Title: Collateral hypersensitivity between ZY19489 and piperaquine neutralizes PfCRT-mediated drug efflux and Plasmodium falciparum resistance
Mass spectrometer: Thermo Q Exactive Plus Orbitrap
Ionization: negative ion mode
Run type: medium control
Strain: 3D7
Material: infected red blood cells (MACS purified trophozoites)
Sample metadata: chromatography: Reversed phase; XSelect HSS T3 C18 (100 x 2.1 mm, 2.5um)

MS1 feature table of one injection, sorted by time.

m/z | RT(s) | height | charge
391.072 | 82 | 1.4e5 | -
344.245 | 82 | 1.3e5 | -
129.056 | 82 | 1.2e5 | -
610.071 | 82 | 9.9e4 | -
129.092 | 82 | 9.4e4 | -
451.202 | 82 | 8.4e4 | -
266.177 | 82 | 8.1e4 | -
240.161 | 82 | 7.7e4 | -
397.120 | 82 | 7.7e4 | -
533.205 | 82 | 7.6e4 | -
615.209 | 82 | 7.2e4 | -
185.130 | 82 | 7.1e4 | -
111.082 | 82 | 7.0e4 | -
172.106 | 82 | 7.0e4 | -
225.100 | 82 | 6.5e4 | -
507.009 | 82 | 6.5e4 | -
360.240 | 82 | 6.2e4 | -
121.031 | 82 | 6.1e4 | -
491.147 | 82 | 6.1e4 | -
345.277 | 82 | 6.0e4 | -
395.293 | 82 | 6.0e4 | -
177.069 | 82 | 5.8e4 | -
405.099 | 82 | 5.5e4 | -
228.161 | 83 | 2.7e5 | -
463.014 | 83 | 2.6e5 | -
284.260 | 83 | 2.5e5 | 1
246.171 | 83 | 2.2e5 | -
280.192 | 83 | 2.0e5 | -
342.229 | 83 | 1.4e5 | -
545.016 | 83 | 1.4e5 | -
369.199 | 83 | 1.3e5 | -
282.208 | 83 | 1.1e5 | -
357.156 | 83 | 1.1e5 | -
347.217 | 83 | 1.1e5 | -
300.130 | 83 | 1.1e5 | -
208.135 | 83 | 8.1e4 | -
396.149 | 83 | 7.4e4 | -
184.098 | 83 | 7.1e4 | -
284.224 | 83 | 7.0e4 | -
408.149 | 83 | 7.0e4 | -
214.145 | 83 | 7.0e4 | -
478.152 | 83 | 5.8e4 | -
305.158 | 83 | 5.5e4 | -
299.007 | 84 | 4.9e5 | 1
381.010 | 84 | 3.3e5 | 1
272.087 | 84 | 2.4e5 | -
245.076 | 84 | 2.2e5 | -
314.145 | 84 | 1.7e5 | -
327.141 | 84 | 1.3e5 | -
258.071 | 84 | 1.2e5 | -
326.145 | 84 | 1.0e5 | -
284.099 | 84 | 9.5e4 | -
289.166 | 84 | 9.5e4 | -
144.078 | 84 | 8.5e4 | -
224.130 | 84 | 7.7e4 | -
231.060 | 84 | 7.1e4 | -
342.066 | 84 | 6.7e4 | -
225.062 | 84 | 6.5e4 | -
284.087 | 84 | 6.2e4 | -
292.163 | 84 | 6.0e4 | -
286.103 | 84 | 6.0e4 | -
272.187 | 84 | 2.5e5 | -
259.092 | 84 | 1.8e5 | -
298.115 | 84 | 1.7e5 | -
271.092 | 84 | 1.3e5 | -
257.076 | 84 | 7.9e4 | -
100.041 | 84 | 6.0e4 | -
250.130 | 85 | 7.2e4 | -
310.115 | 85 | 7.1e4 | -
132.067 | 85 | 6.0e4 | -
280.177 | 85 | 4.9e5 | 1
328.046 | 85 | 2.7e5 | 1
410.049 | 85 | 1.5e5 | -
340.199 | 85 | 1.2e5 | -
305.079 | 85 | 1.1e5 | -
157.107 | 85 | 8.5e4 | -
492.052 | 85 | 6.0e4 | -
186.052 | 86 | 9.2e4 | -
322.188 | 87 | 2.3e5 | -
141.056 | 87 | 1.6e5 | -
267.097 | 87 | 6.2e4 | -
255.097 | 88 | 1.4e5 | -
262.166 | 88 | 1.2e5 | -
301.085 | 88 | 8.8e4 | -
241.081 | 88 | 5.6e4 | -
360.066 | 89 | 6.1e5 | 1
346.051 | 89 | 7.3e4 | -
251.102 | 90 | 3.8e5 | 1
333.105 | 90 | 2.2e5 | 1
182.044 | 90 | 1.9e5 | -
524.072 | 90 | 1.8e5 | 1
415.109 | 90 | 1.4e5 | 1
497.112 | 90 | 1.1e5 | -
310.150 | 90 | 6.9e4 | -
579.115 | 90 | 6.2e4 | -
442.069 | 90 | 3.0e5 | -
264.047 | 90 | 8.1e4 | -
212.034 | 90 | 6.0e4 | -
606.076 | 91 | 7.3e4 | -
141.056 | 91 | 1.5e5 | -
141.029 | 92 | 5.7e4 | -
444.085 | 98 | 9.7e4 | -
141.020 | 99 | 7.1e4 | -
348.066 | 99 | 6.8e4 | -
362.082 | 99 | 2.6e5 | 1
266.063 | 99 | 1.1e5 | -
280.078 | 101 | 5.6e5 | 1
196.062 | 101 | 3.4e5 | 1
419.140 | 101 | 1.4e5 | 1
290.198 | 101 | 7.9e4 | -
335.123 | 101 | 6.1e4 | -
337.137 | 102 | 4.1e5 | -
214.049 | 102 | 9.2e4 | -
312.166 | 102 | 8.1e4 | -
184.059 | 102 | 4.4e5 | 1
212.060 | 103 | 1.4e5 | -
476.198 | 103 | 1.2e5 | 1
170.119 | 103 | 1.1e5 | -
274.062 | 103 | 6.0e4 | -
394.194 | 104 | 3.2e5 | 1
233.151 | 104 | 9.6e4 | -
533.256 | 104 | 9.0e4 | -
338.140 | 104 | 6.1e4 | -
323.121 | 104 | 6.1e4 | -
271.107 | 104 | 5.5e4 | -
256.156 | 107 | 5.8e4 | -
275.187 | 110 | 7.9e4 | -
387.027 | 111 | 7.7e4 | -
291.008 | 113 | 8.8e4 | -
299.007 | 115 | 9.8e4 | -
112.986 | 115 | 5.8e4 | -
248.187 | 117 | 1.5e5 | -
308.209 | 118 | 4.3e5 | 1
140.108 | 118 | 3.2e5 | -
141.092 | 123 | 6.3e5 | -
270.172 | 124 | 2.6e5 | -
219.144 | 124 | 9.0e4 | -
216.032 | 127 | 1.7e5 | 1
312.051 | 127 | 9.0e4 | -
319.077 | 128 | 5.0e5 | 1
156.078 | 128 | 2.4e5 | 1
297.095 | 128 | 1.7e5 | 1
317.118 | 128 | 9.9e4 | -
150.056 | 128 | 7.6e4 | -
85.029 | 128 | 6.9e4 | -
306.034 | 128 | 6.8e4 | -
244.156 | 128 | 6.5e4 | -
244.032 | 128 | 1.5e5 | 1
306.193 | 132 | 1.9e5 | -
219.088 | 132 | 9.6e4 | -
287.198 | 133 | 6.3e4 | -
260.187 | 135 | 7.8e4 | -
95.025 | 139 | 5.5e5 | 1
217.003 | 144 | 4.8e5 | -
274.167 | 145 | 1.9e5 | -
202.988 | 145 | 9.6e4 | -
286.167 | 147 | 1.2e5 | -
312.219 | 147 | 5.9e4 | -
155.002 | 148 | 2.3e5 | -
300.128 | 148 | 5.6e4 | -
170.083 | 150 | 1.0e5 | -
143.046 | 153 | 7.3e4 | -
249.979 | 153 | 6.6e4 | -
302.162 | 153 | 6.1e4 | -
130.087 | 154 | 4.7e5 | -
172.098 | 154 | 2.0e5 | -
232.156 | 154 | 8.2e4 | -
157.087 | 154 | 5.3e5 | -
155.072 | 154 | 4.8e5 | 1
234.135 | 154 | 2.3e5 | -
160.936 | 154 | 2.2e5 | -
174.114 | 154 | 1.8e5 | -
154.088 | 154 | 1.1e5 | -
169.087 | 154 | 1.0e5 | -
190.109 | 154 | 7.2e4 | -
159.939 | 154 | 6.4e4 | -
143.072 | 155 | 2.0e5 | -
239.065 | 155 | 9.4e4 | -
330.229 | 155 | 6.5e4 | -
198.075 | 156 | 9.5e4 | -
212.091 | 157 | 5.1e5 | 1
310.139 | 157 | 1.7e5 | 1
184.135 | 158 | 7.0e4 | -
116.929 | 159 | 4.2e5 | -
192.105 | 159 | 8.3e4 | -
131.085 | 160 | 1.7e5 | -
270.083 | 160 | 6.7e4 | -
304.177 | 160 | 5.6e4 | -
430.224 | 160 | 1.1e5 | -
262.186 | 162 | 1.1e5 | -
192.105 | 163 | 8.1e4 | -
436.241 | 163 | 1.1e5 | -
359.151 | 165 | 6.9e4 | -
288.077 | 167 | 7.6e4 | -
217.003 | 168 | 1.9e5 | 1
198.075 | 168 | 9.9e4 | -
130.071 | 171 | 7.0e4 | -
192.105 | 172 | 7.8e4 | -
226.076 | 173 | 5.3e5 | 1
284.168 | 173 | 1.6e5 | -
